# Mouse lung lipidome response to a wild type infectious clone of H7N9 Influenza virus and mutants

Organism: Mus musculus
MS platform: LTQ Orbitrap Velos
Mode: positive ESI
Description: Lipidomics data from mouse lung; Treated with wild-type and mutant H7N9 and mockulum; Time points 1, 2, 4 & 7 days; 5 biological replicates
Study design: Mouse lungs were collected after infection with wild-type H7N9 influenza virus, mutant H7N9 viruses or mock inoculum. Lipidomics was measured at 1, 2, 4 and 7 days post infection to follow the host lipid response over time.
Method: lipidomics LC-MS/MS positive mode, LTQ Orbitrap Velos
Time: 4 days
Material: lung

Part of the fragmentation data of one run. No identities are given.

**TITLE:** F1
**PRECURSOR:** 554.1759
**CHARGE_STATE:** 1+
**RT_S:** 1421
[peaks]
> 371.131 | 5586
> 473.478 | 1045
> 491.284 | 6997
> 494.338 | 1753
> 508.392 | 2544
> 509.408 | 10000
> 519.071 | 1653
> 535.457 | 2083
> 536.411 | 8130
> 537.438 | 8540
END

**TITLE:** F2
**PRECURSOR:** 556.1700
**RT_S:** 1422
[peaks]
> 311.365 | 2328
> 371.235 | 1841
> 373.133 | 4109
> 475.354 | 4006
> 493.476 | 5542
> 496.310 | 2617
> 510.326 | 2302
> 511.414 | 7100
> 538.393 | 10000
> 539.347 | 8916
END

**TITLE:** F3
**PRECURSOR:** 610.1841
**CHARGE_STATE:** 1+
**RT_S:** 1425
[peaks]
> 149.045 | 1628
> 184.073 | 816
> 221.084 | 2661
> 239.095 | 1294
> 281.051 | 1169
> 285.010 | 2935
> 299.062 | 2096
> 355.070 | 10000
> 400.985 | 1022
> 415.037 | 946
END

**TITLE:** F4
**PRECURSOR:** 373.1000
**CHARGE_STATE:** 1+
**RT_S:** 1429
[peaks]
> 268.996 | 1152
> 283.048 | 441
> 285.010 | 2727
> 286.010 | 1686
> 287.007 | 10000
> 301.060 | 670
> 357.068 | 7285
END

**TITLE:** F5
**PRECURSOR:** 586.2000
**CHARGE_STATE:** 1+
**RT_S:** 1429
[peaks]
> 224.956 | 439
> 357.044 | 576
> 359.042 | 429
> 371.043 | 1050
> 372.091 | 1797
> 373.055 | 9341
> 374.046 | 5171
> 375.061 | 10000
> 523.117 | 2703
END

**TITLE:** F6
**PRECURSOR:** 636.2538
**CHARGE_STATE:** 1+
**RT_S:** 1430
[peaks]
> 184.025 | 1260
> 309.285 | 708
> 371.154 | 10000
> 495.471 | 771
> 519.233 | 2329
> 524.647 | 872
> 591.468 | 4453
> 617.677 | 2395
> 618.524 | 3386
> 619.418 | 1138
END

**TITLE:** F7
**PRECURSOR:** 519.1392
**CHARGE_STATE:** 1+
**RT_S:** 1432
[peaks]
> 149.045 | 7114
> 167.056 | 1464
> 221.084 | 1139
> 223.064 | 997
> 281.051 | 7114
> 299.062 | 10000
> 341.017 | 834
> 344.976 | 3743
> 359.028 | 1466
> 415.037 | 1895
END

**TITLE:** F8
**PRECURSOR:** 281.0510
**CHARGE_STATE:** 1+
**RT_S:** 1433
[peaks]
> 251.002 | 56
> 265.020 | 1263
> 266.999 | 271
> 281.052 | 10000
END

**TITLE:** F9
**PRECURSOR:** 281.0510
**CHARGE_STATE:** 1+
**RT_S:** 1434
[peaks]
> 151.187 | 851
> 206.176 | 578
> 219.135 | 504
> 221.248 | 2566
> 223.259 | 606
> 239.291 | 734
> 245.253 | 1218
> 253.205 | 576
> 263.161 | 10000
> 264.294 | 1378
END

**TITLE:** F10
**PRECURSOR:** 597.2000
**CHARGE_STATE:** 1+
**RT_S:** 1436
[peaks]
> 367.356 | 5054
> 372.102 | 4409
> 520.010 | 5532
> 521.564 | 4978
> 533.355 | 5620
> 537.277 | 7319
> 541.210 | 6460
> 578.646 | 4644
> 579.487 | 10000
> 580.477 | 5278
END

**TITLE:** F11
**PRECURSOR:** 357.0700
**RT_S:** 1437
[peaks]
> 247.204 | 1732
> 265.186 | 8130
> 266.959 | 2393
> 268.013 | 1776
> 268.959 | 10000
> 283.239 | 5449
> 287.028 | 480
> 339.255 | 7192
> 341.116 | 1072
END

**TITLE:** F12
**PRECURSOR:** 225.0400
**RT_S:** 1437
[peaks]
> 105.034 | 4160
> 197.096 | 1816
> 198.973 | 2820
> 207.032 | 1391
> 207.150 | 1458
> 209.029 | 10000
> 211.008 | 7931
> 214.986 | 1872
> 215.985 | 1416
> 216.982 | 7528
END

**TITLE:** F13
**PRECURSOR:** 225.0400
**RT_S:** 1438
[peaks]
> 183.013 | 409
> 207.082 | 3096
> 208.995 | 10000
END

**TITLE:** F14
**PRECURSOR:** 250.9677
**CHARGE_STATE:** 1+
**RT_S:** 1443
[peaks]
> 113.146 | 655
> 123.129 | 1689
> 135.123 | 1252
> 161.122 | 706
> 175.062 | 2798
> 191.128 | 735
> 205.224 | 1461
> 209.235 | 1077
> 215.256 | 2070
> 233.182 | 10000
END

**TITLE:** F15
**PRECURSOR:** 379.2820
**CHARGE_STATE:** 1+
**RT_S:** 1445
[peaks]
> 229.059 | 1812
> 279.105 | 918
> 295.205 | 815
> 305.323 | 1323
> 319.104 | 2504
> 321.187 | 1680
> 343.384 | 1537
> 360.388 | 1462
> 361.313 | 10000
> 362.294 | 2390
END

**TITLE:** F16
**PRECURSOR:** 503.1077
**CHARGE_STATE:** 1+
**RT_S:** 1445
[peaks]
> 149.045 | 10000
> 167.056 | 2214
> 221.084 | 1884
> 239.095 | 1077
> 281.051 | 5386
> 299.062 | 7817
> 341.018 | 1188
> 344.976 | 4695
> 359.029 | 1910
> 415.037 | 4021
END

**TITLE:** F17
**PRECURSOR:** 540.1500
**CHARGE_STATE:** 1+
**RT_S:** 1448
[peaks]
> 282.969 | 1100
> 459.456 | 738
> 477.408 | 3264
> 482.240 | 2269
> 494.475 | 1134
> 495.446 | 3462
> 507.136 | 1893
> 521.533 | 1821
> 522.457 | 4905
> 523.331 | 10000
END

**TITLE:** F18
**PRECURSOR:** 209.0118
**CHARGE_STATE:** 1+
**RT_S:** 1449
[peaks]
> 93.070 | 5369
> 107.086 | 7946
> 135.117 | 10000
> 149.134 | 6288
> 163.112 | 7273
> 167.108 | 6570
> 191.108 | 6293
> 191.143 | 9995
> 191.180 | 9021
> 192.981 | 7167
END

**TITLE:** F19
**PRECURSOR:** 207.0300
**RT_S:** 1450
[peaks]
> 125.071 | 6667
> 164.930 | 723
> 189.164 | 288
> 192.980 | 428
> 196.976 | 584
> 207.033 | 10000
END

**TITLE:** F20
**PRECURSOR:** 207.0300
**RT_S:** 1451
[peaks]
> 125.101 | 3691
> 145.043 | 2957
> 147.006 | 1569
> 148.961 | 1763
> 151.163 | 1816
> 165.194 | 1890
> 179.023 | 1826
> 189.158 | 10000
> 193.049 | 2136
> 196.988 | 1659
END

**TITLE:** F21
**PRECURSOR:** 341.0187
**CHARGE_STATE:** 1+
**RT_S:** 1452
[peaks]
> 123.081 | 1158
> 266.251 | 2123
> 281.108 | 6699
> 285.195 | 1248
> 296.145 | 1464
> 299.027 | 2549
> 322.249 | 1381
> 323.209 | 10000
> 325.043 | 5347
> 326.146 | 2351
END

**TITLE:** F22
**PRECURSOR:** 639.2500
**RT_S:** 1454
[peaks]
> 100.112 | 10000
> 101.116 | 1787
> 184.073 | 829
> 301.211 | 515
> 527.183 | 459
> 582.245 | 1071
> 583.249 | 2737
END

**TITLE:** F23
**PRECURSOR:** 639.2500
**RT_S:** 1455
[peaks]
> 373.987 | 1080
> 579.230 | 1636
> 580.455 | 923
> 581.305 | 2080
> 582.244 | 8237
> 583.275 | 10000
> 593.520 | 1503
> 594.473 | 2411
> 620.833 | 2299
> 621.475 | 2194
END

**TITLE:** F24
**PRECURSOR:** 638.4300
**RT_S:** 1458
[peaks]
> 373.070 | 1059
> 580.640 | 479
> 581.288 | 1465
> 582.245 | 10000
> 583.276 | 535
> 593.497 | 871
> 620.436 | 670
END

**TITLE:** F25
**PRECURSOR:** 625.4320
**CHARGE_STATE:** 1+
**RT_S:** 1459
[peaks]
> 219.098 | 7256
> 370.203 | 2345
> 440.431 | 2583
> 537.388 | 2312
> 562.543 | 2030
> 565.406 | 3699
> 567.385 | 3752
> 580.380 | 3994
> 607.379 | 10000
> 608.301 | 6235
END

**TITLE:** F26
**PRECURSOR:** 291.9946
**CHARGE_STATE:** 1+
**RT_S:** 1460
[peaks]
> 137.139 | 1079
> 180.095 | 805
> 222.053 | 712
> 232.156 | 771
> 247.238 | 4070
> 250.191 | 1049
> 257.116 | 1279
> 273.318 | 5171
> 274.324 | 10000
> 275.202 | 4109
END

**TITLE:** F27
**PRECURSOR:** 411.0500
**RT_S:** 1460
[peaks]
> 217.018 | 10000
END

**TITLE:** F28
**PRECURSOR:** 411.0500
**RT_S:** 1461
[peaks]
> 216.898 | 10000
> 393.180 | 704
END

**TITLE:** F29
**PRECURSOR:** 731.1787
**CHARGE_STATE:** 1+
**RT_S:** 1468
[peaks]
> 475.170 | 2502
> 590.303 | 2079
> 601.422 | 2756
> 632.619 | 3140
> 668.507 | 2578
> 670.897 | 3163
> 673.431 | 4556
> 675.454 | 2064
> 712.638 | 3694
> 713.577 | 10000
END

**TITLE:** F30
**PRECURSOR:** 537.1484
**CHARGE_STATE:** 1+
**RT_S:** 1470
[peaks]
> 149.045 | 8232
> 281.051 | 6636
> 282.052 | 6309
> 299.062 | 9097
> 300.063 | 10000
> 344.978 | 1682
> 345.976 | 2369
> 416.038 | 7773
> 419.853 | 2050
> 478.865 | 1876
END

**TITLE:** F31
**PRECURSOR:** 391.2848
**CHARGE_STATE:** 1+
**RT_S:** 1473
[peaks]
> 71.057 | 1145
> 113.030 | 2969
> 148.924 | 8125
> 166.931 | 1575
> 261.038 | 2089
> 279.082 | 10000
> 373.223 | 1010
END

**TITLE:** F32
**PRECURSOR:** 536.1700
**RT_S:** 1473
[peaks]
> 149.045 | 4558
> 167.055 | 1123
> 221.084 | 1088
> 223.063 | 914
> 281.051 | 7573
> 299.062 | 10000
> 341.018 | 881
> 344.977 | 1604
> 359.029 | 1653
> 415.037 | 6011
END

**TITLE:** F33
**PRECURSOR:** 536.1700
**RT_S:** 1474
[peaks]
> 280.970 | 2260
> 503.102 | 3362
> 519.075 | 10000
END

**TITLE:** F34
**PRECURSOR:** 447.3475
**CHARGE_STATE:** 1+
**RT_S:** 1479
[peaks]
> 99.109 | 1627
> 141.031 | 7393
> 149.079 | 863
> 289.074 | 10000
> 307.188 | 2739
> 343.195 | 630
> 389.356 | 787
> 429.363 | 3713
> 430.338 | 760
> 431.084 | 8682
END

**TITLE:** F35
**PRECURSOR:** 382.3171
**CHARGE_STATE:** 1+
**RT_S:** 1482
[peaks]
> 103.015 | 10000
> 175.062 | 5361
> 322.127 | 1282
> 337.298 | 2610
> 341.215 | 726
> 346.192 | 700
> 364.261 | 4370
> 365.163 | 1521
END

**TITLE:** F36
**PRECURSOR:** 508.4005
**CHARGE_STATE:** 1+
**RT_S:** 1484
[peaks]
> 307.122 | 3926
> 444.449 | 495
> 445.320 | 10000
> 463.239 | 3467
> 490.354 | 1005
END

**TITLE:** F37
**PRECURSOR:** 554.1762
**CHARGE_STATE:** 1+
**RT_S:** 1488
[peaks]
> 455.319 | 1664
> 473.462 | 2954
> 491.354 | 6328
> 494.234 | 2091
> 508.430 | 3179
> 509.434 | 10000
> 510.472 | 2456
> 535.760 | 3040
> 536.396 | 9209
> 537.503 | 7817
END

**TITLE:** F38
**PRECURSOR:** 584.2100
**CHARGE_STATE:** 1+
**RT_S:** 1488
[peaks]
> 357.119 | 528
> 371.059 | 3579
> 372.079 | 3010
> 373.077 | 10000
> 521.242 | 2223
END

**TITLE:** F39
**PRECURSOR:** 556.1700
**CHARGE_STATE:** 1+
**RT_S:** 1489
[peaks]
> 311.352 | 1190
> 457.537 | 1730
> 475.426 | 2820
> 492.429 | 3022
> 493.484 | 9526
> 496.464 | 1350
> 510.469 | 2915
> 511.379 | 6934
> 538.353 | 10000
> 539.384 | 8086
END

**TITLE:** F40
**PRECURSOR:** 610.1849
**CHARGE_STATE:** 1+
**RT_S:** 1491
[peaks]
> 149.045 | 4773
> 221.084 | 5151
> 239.095 | 2595
> 281.051 | 3137
> 285.010 | 10000
> 299.062 | 4604
> 344.977 | 1573
> 355.070 | 9131
> 400.985 | 3157
> 418.995 | 1527
END

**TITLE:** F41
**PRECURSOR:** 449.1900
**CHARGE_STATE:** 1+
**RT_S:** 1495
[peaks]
> 117.010 | 10000
> 147.021 | 4644
> 149.036 | 1101
> 165.031 | 2898
> 179.047 | 1215
> 197.057 | 1093
> 213.008 | 1589
> 243.018 | 8149
> 361.097 | 1104
> 417.159 | 1420
END

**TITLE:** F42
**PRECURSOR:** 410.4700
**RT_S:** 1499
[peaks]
> 216.940 | 10000
> 328.204 | 523
> 350.293 | 582
> 364.445 | 498
> 365.331 | 1798
> 369.186 | 506
> 392.224 | 2090
> 393.240 | 1888
END

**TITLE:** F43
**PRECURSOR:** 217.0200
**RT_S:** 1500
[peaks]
> 111.140 | 1075
> 115.121 | 629
> 155.015 | 5547
> 157.095 | 7363
> 158.041 | 1210
> 161.117 | 1078
> 173.145 | 6592
> 175.154 | 1810
> 176.049 | 8828
> 199.223 | 10000
END

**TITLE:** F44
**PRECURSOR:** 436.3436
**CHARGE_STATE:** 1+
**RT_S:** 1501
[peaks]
> 97.064 | 803
> 98.984 | 4546
> 100.112 | 10000
> 105.072 | 533
> 124.999 | 674
> 167.001 | 562
> 184.074 | 850
> 210.950 | 573
> 251.047 | 1113
> 386.697 | 652
END

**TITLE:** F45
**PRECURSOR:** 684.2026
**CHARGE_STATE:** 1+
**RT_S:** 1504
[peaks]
> 149.045 | 2983
> 221.084 | 3496
> 225.043 | 3508
> 239.095 | 1681
> 285.010 | 1833
> 299.062 | 1627
> 341.018 | 6030
> 355.070 | 5415
> 359.029 | 10000
> 429.088 | 3730
END

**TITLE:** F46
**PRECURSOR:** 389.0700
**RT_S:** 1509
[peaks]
> 119.061 | 2093
> 269.229 | 1356
> 279.191 | 1141
> 303.075 | 1090
> 326.240 | 2076
> 329.165 | 1622
> 344.312 | 2442
> 370.354 | 6495
> 371.296 | 10000
> 372.396 | 3518
END

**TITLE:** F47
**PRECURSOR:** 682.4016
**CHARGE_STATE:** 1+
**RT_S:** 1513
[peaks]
> 353.188 | 2983
> 525.218 | 740
> 581.282 | 4768
> 637.343 | 10000
END

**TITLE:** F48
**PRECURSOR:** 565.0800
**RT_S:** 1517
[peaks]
> 371.080 | 10000
> 392.304 | 4441
> 393.286 | 8491
> 477.306 | 1288
> 502.338 | 1241
> 505.413 | 1628
> 507.379 | 1405
> 546.473 | 4548
> 547.424 | 8555
> 548.395 | 5391
END

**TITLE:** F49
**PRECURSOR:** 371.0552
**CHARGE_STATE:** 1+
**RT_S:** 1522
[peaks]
> 128.992 | 449
> 194.938 | 1562
> 241.106 | 642
> 259.141 | 1450
> 294.891 | 806
> 311.163 | 556
> 328.960 | 6660
> 353.127 | 1406
> 354.994 | 10000
> 355.721 | 574
END

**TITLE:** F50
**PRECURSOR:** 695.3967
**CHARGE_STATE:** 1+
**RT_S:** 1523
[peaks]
> 184.074 | 2059
> 231.183 | 532
> 290.942 | 646
> 353.189 | 1613
> 537.034 | 631
> 581.278 | 2988
> 595.972 | 636
> 623.277 | 682
> 637.341 | 10000
> 646.597 | 562
END

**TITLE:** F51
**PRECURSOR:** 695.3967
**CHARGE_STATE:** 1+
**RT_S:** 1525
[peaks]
> 637.366 | 10000
> 650.412 | 534
> 677.271 | 1062
END

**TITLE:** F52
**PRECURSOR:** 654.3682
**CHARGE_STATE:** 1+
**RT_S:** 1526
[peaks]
> 469.518 | 700
> 573.578 | 755
> 591.648 | 3013
> 594.597 | 423
> 598.403 | 402
> 599.540 | 548
> 609.359 | 820
> 611.437 | 475
> 636.401 | 3035
> 637.392 | 10000
END

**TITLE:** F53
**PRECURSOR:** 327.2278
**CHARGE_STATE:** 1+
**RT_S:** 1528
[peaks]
> 174.940 | 771
> 250.929 | 10000
> 267.136 | 805
> 309.173 | 2321
END

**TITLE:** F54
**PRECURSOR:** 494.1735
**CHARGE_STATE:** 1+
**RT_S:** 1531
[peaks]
> 307.236 | 1465
> 420.422 | 703
> 431.330 | 4475
> 445.062 | 733
> 448.346 | 979
> 449.313 | 10000
> 458.313 | 1124
> 475.565 | 2559
> 476.339 | 6685
> 477.155 | 2057
END

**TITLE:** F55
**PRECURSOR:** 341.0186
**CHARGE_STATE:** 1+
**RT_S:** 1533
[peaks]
> 281.212 | 6250
> 285.130 | 3076
> 296.332 | 2115
> 299.239 | 5835
> 305.331 | 1736
> 322.388 | 4668
> 323.346 | 10000
> 324.373 | 2673
> 325.084 | 7505
> 326.048 | 5093
END

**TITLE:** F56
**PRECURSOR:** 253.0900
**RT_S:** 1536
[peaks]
> 151.139 | 654
> 175.142 | 593
> 179.134 | 589
> 193.133 | 1664
> 195.032 | 5122
> 197.098 | 863
> 207.143 | 1326
> 211.029 | 7485
> 217.226 | 1183
> 235.251 | 10000
END

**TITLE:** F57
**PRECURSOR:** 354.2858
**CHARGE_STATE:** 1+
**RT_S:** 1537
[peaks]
> 103.081 | 10000
> 175.081 | 6953
> 267.032 | 938
> 336.402 | 1224
> 337.275 | 3525
END

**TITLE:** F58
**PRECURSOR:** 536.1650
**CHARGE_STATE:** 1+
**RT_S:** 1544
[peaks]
> 149.045 | 5737
> 167.056 | 1245
> 221.084 | 1183
> 223.064 | 1045
> 281.052 | 7231
> 299.062 | 10000
> 341.018 | 910
> 344.977 | 2417
> 359.029 | 1506
> 415.037 | 4739
END

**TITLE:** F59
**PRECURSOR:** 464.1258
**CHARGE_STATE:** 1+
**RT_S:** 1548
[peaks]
> 334.300 | 625
> 390.351 | 521
> 401.273 | 1126
> 406.301 | 677
> 408.245 | 1407
> 418.446 | 496
> 419.314 | 3750
> 445.475 | 1874
> 446.392 | 5029
> 447.140 | 10000
END

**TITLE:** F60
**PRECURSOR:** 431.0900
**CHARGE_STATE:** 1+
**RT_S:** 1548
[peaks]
> 98.984 | 3376
> 149.045 | 3640
> 151.042 | 1143
> 311.295 | 3091
> 341.018 | 1154
> 342.019 | 1381
> 343.016 | 5918
> 359.029 | 2042
> 360.030 | 2437
> 361.026 | 10000
END
